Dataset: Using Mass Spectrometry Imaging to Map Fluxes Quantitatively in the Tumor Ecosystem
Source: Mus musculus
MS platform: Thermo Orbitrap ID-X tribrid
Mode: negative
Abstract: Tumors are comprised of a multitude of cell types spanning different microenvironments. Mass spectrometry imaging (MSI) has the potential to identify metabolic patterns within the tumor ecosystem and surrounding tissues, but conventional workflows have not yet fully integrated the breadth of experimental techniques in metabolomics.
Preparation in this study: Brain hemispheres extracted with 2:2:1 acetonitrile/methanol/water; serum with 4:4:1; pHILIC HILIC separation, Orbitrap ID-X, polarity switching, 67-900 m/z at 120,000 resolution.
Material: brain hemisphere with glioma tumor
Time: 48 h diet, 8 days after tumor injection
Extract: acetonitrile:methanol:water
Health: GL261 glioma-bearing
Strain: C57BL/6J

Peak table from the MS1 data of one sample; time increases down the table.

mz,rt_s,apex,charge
171.066,63,2.0e4,-
161.082,63,1.9e4,-
128.035,63,1.8e4,-
203.092,63,1.5e4,-
158.082,63,1.3e4,-
87.045,63,1.3e4,-
187.061,63,1.2e4,-
151.040,63,1.1e4,-
201.077,63,1.0e4,-
123.902,63,1.0e4,-
154.999,63,1.0e4,-
157.051,63,9.5e3,-
227.093,63,8.7e3,-
199.061,63,8.6e3,-
155.002,63,7.5e3,-
169.050,63,7.4e3,-
149.000,63,6.8e3,-
213.077,63,6.3e3,-
233.103,63,6.1e3,-
245.103,63,5.7e3,-
231.087,63,5.4e3,-
163.040,63,4.5e3,-
109.029,63,4.1e3,-
139.040,63,4.0e3,-
85.029,65,3.3e4,-
143.035,65,2.6e4,-
83.025,65,2.6e4,-
173.045,65,2.5e4,-
378.241,65,1.9e4,-
175.061,65,1.8e4,-
189.077,65,1.8e4,-
155.035,65,1.6e4,-
125.024,65,1.6e4,-
88.040,65,1.6e4,-
217.108,65,1.6e4,-
129.019,65,1.4e4,-
127.040,65,1.4e4,-
73.029,65,1.2e4,-
113.024,65,1.2e4,-
137.036,65,1.1e4,-
99.009,65,1.0e4,-
141.019,65,9.9e3,-
161.045,65,9.0e3,-
142.051,65,9.0e3,-
181.051,65,8.9e3,-
97.030,65,8.0e3,-
111.009,65,6.7e3,-
229.072,65,6.4e3,-
154.947,65,4.8e3,-
125.899,65,3.0e3,-
217.083,67,1.4e4,-
188.986,67,1.0e4,-
169.098,67,9.3e3,-
792.543,67,7.6e3,-
75.008,67,7.2e3,-
99.926,67,6.7e3,-
125.900,67,4.4e3,-
194.906,68,1.5e4,-
187.039,68,1.5e4,-
270.976,68,1.4e4,-
188.045,68,9.1e3,-
100.985,68,3.5e3,-
167.058,68,2.7e3,-
143.915,68,2.3e3,-
119.035,68,1.9e3,-
858.523,68,1.6e3,-
789.549,68,1.6e3,-
116.928,70,3.0e4,-
834.532,70,2.6e4,-
90.027,70,1.4e4,-
746.516,70,9.4e3,-
288.986,70,4.4e3,-
130.087,70,3.6e3,-
269.979,70,3.0e3,-
850.564,70,2.4e3,-
751.546,70,2.1e3,-
173.957,70,1.8e3,-
802.561,70,1.8e3,-
98.948,70,1.7e3,-
832.608,70,1.6e3,1
172.958,72,1.9e4,-
154.947,72,1.9e4,-
790.540,72,1.3e4,1
762.507,72,1.1e4,-
804.577,72,1.1e4,1
157.050,72,9.4e3,1
108.996,72,9.4e3,-
121.040,72,9.2e3,-
866.557,72,8.2e3,1
235.954,72,7.7e3,-
848.597,72,5.6e3,-
870.588,72,5.5e3,-
885.553,72,5.4e3,-
117.928,72,3.9e3,-
100.946,72,3.4e3,-
726.545,72,2.4e3,-
146.046,72,2.4e3,-
232.925,72,2.1e3,-
208.935,72,1.8e3,-
742.536,72,1.7e3,1
113.024,72,1.7e3,-
132.030,72,1.7e3,-
124.007,72,1.6e3,-
843.561,74,6.0e3,1
88.040,74,5.3e3,-
173.496,74,4.8e3,-
151.040,74,4.5e3,-
748.530,74,4.3e3,1
115.076,74,4.2e3,-
764.526,74,4.2e3,-
778.563,74,4.0e3,1
584.356,74,3.1e3,-
886.545,74,2.4e3,-
91.176,74,1.8e3,-
854.593,74,1.7e3,-
91.040,74,1.7e3,-
768.548,74,1.6e3,-
75.962,76,1.0e4,-
77.970,76,5.9e3,-
283.258,76,4.4e3,-
857.522,76,2.6e3,-
793.548,76,2.6e3,-
76.011,76,1.9e3,-
762.511,78,7.1e3,1
795.558,78,6.5e3,1
134.894,78,3.0e3,-
773.535,78,2.0e3,-
723.519,78,1.8e3,1
108.996,80,2.9e4,-
826.564,80,1.9e3,-
95.980,82,2.5e4,-
134.047,82,5.9e3,-
78.967,82,4.3e3,-
113.061,82,2.2e3,-
786.524,82,1.8e3,-
820.572,83,2.8e4,-
194.906,83,2.5e4,-
85.030,83,7.2e3,-
71.014,83,5.0e3,-
791.546,83,4.6e3,-
195.906,83,3.6e3,-
272.884,83,2.9e3,-
83.014,83,2.1e3,-
835.533,85,9.8e3,1
822.578,85,5.9e3,-
109.041,85,4.8e3,-
774.548,85,4.6e3,-
92.022,85,2.7e3,-
108.996,87,2.9e4,-
819.562,87,2.2e3,-
109.996,87,1.6e3,-
112.052,89,2.1e4,1
283.260,89,7.6e3,-
121.029,89,6.9e3,1
171.139,89,4.2e3,-
134.895,89,3.7e3,-
130.944,89,3.1e3,-
93.019,89,2.7e3,-
255.229,91,1.2e4,-
117.928,91,8.1e3,-
79.030,91,7.6e3,-
148.040,91,2.9e3,-
115.002,93,1.4e4,-
794.559,93,1.0e4,1
100.934,93,1.0e4,-
71.014,93,9.4e3,-
134.047,93,7.1e3,-
101.024,93,6.3e3,-
92.022,93,6.2e3,-
78.967,93,5.4e3,-
115.002,93,4.1e3,-
117.056,93,3.8e3,-
74.991,93,3.6e3,-
91.030,93,3.1e3,-
138.020,93,2.6e3,-
93.009,93,2.6e3,-
241.217,93,1.9e3,-
93.001,95,2.3e4,-
130.944,95,1.0e4,-
93.019,95,5.3e3,-
848.606,95,4.5e3,1
792.544,95,4.0e3,-
118.927,95,3.8e3,-
96.985,95,2.9e3,-
149.047,95,2.3e3,-
131.944,95,1.7e3,-
91.021,97,2.6e4,-
842.560,97,5.4e3,-
117.056,97,5.0e3,-
93.000,97,4.1e3,-
722.514,97,2.6e3,-
132.970,97,2.4e3,-
763.506,97,2.2e3,-
700.530,97,1.7e3,-
96.977,99,1.5e4,-
145.014,99,7.3e3,-
747.520,99,3.3e3,-
772.532,99,2.9e3,-
885.555,99,2.5e3,-
846.579,99,2.4e3,-
